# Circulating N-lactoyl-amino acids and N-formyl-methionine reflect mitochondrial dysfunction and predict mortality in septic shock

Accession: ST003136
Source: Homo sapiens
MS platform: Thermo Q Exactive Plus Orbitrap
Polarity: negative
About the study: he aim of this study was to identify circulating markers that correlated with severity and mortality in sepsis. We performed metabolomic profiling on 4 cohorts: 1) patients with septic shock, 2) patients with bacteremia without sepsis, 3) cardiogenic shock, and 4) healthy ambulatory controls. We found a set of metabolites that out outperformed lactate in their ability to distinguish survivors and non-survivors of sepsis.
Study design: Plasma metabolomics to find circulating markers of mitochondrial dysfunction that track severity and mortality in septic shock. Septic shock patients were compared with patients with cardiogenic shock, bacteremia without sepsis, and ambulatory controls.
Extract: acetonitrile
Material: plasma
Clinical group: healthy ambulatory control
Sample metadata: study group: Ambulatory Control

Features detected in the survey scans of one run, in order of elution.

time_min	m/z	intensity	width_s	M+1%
2.15	529.181	1.9e5	14	32
2.15	220.767	1.5e5	18	-
2.15	176.850	1.5e5	16	-
2.15	177.870	1.5e5	10	-
2.15	151.040	1.3e5	22	-
2.15	600.269	1.2e5	14	-
2.15	411.056	1.0e5	13	-
2.15	413.054	1.0e5	14	-
2.15	179.868	8.6e4	10	-
2.15	181.928	8.3e4	12	-
2.15	175.872	6.9e4	10	-
2.15	622.253	5.7e4	13	-
2.15	256.133	4.2e4	37	-
2.15	680.154	3.8e4	10	-
2.15	861.550	3.6e4	10	-
2.15	561.207	3.5e4	8	-
2.15	442.054	3.3e4	17	-
2.15	347.050	2.9e4	11	-
2.15	565.220	2.8e4	7	-
2.17	181.842	3.0e5	16	8
2.17	598.252	2.6e5	13	30
2.17	303.681	2.4e5	17	-
2.17	339.002	1.9e5	13	14
2.17	604.282	1.8e5	13	35
2.17	602.284	1.5e5	14	-
2.17	602.264	1.2e5	16	39
2.17	268.930	9.2e4	13	-
2.17	179.930	8.9e4	11	-
2.17	678.157	6.7e4	11	-
2.17	226.761	6.5e4	17	-
2.17	624.249	6.3e4	12	-
2.17	196.801	5.6e4	11	-
2.17	210.008	4.9e4	13	-
2.17	563.205	3.9e4	7	-
2.17	307.677	3.6e4	14	-
2.17	628.361	3.3e4	24	-
2.17	209.082	3.0e4	12	-
2.17	656.176	2.7e4	10	-
2.19	377.603	9.7e4	13	-
2.19	182.840	7.5e4	13	-
2.19	160.922	4.8e4	13	-
2.19	207.066	4.2e4	20	-
2.19	113.061	3.8e4	25	-
2.19	264.921	3.1e4	11	-
2.19	153.056	3.0e4	17	-
2.21	230.977	6.5e5	10	6
2.21	248.768	1.8e5	17	-
2.21	78.917	1.5e5	8	-
2.21	585.332	1.1e5	25	-
2.21	299.685	6.9e4	17	-
2.21	78.895	6.7e4	6	-
2.21	78.942	6.3e4	11	-
2.21	601.273	4.8e4	14	-
2.21	508.339	4.6e4	19	-
2.21	93.035	4.4e4	29	-
2.21	257.078	4.0e4	13	-
2.21	199.134	3.9e4	16	-
2.21	609.331	3.8e4	25	-
2.21	349.048	3.6e4	10	-
2.21	350.151	3.2e4	23	-
2.21	192.944	2.8e4	13	-
2.23	117.019	1.9e5	17	-
2.23	254.623	1.4e5	22	45
2.23	373.607	1.2e5	13	-
2.23	161.009	1.1e5	14	-
2.25	73.030	6.0e5	40	-
2.25	581.366	5.4e5	25	-
2.25	111.020	4.3e5	11	-
2.25	135.045	1.6e5	19	-
2.25	197.057	1.5e5	12	-
2.25	78.922	9.0e4	13	-
2.25	504.309	7.0e4	25	-
2.25	371.609	4.0e4	13	-
2.25	78.923	3.3e4	10	-
2.27	600.331	1.8e5	22	-
2.27	539.337	1.0e5	23	-
2.27	564.350	9.8e4	22	-
2.27	194.057	8.6e4	13	-
2.27	244.968	8.1e4	8	-
2.27	246.966	7.0e4	10	-
2.27	506.324	5.2e4	14	-
2.27	253.083	4.2e4	6	-
2.27	566.346	3.4e4	25	-
2.27	152.048	3.3e4	8	-
2.27	585.360	2.7e4	10	-
2.29	552.331	2.1e5	24	-
2.29	568.362	1.5e5	26	31
2.29	115.015	7.8e4	10	-
2.29	558.332	4.8e4	18	-
2.29	319.005	4.5e4	7	-
2.29	321.003	3.6e4	6	-
2.29	583.344	3.4e4	13	-
2.29	604.326	3.4e4	5	-
2.29	551.348	2.7e4	13	-
2.31	134.895	6.3e5	6	-
2.31	561.331	5.0e5	23	30
2.31	124.040	2.8e5	16	-
2.31	136.892	2.3e5	5	-
2.31	106.044	1.2e5	14	-
2.31	436.284	1.1e5	22	20
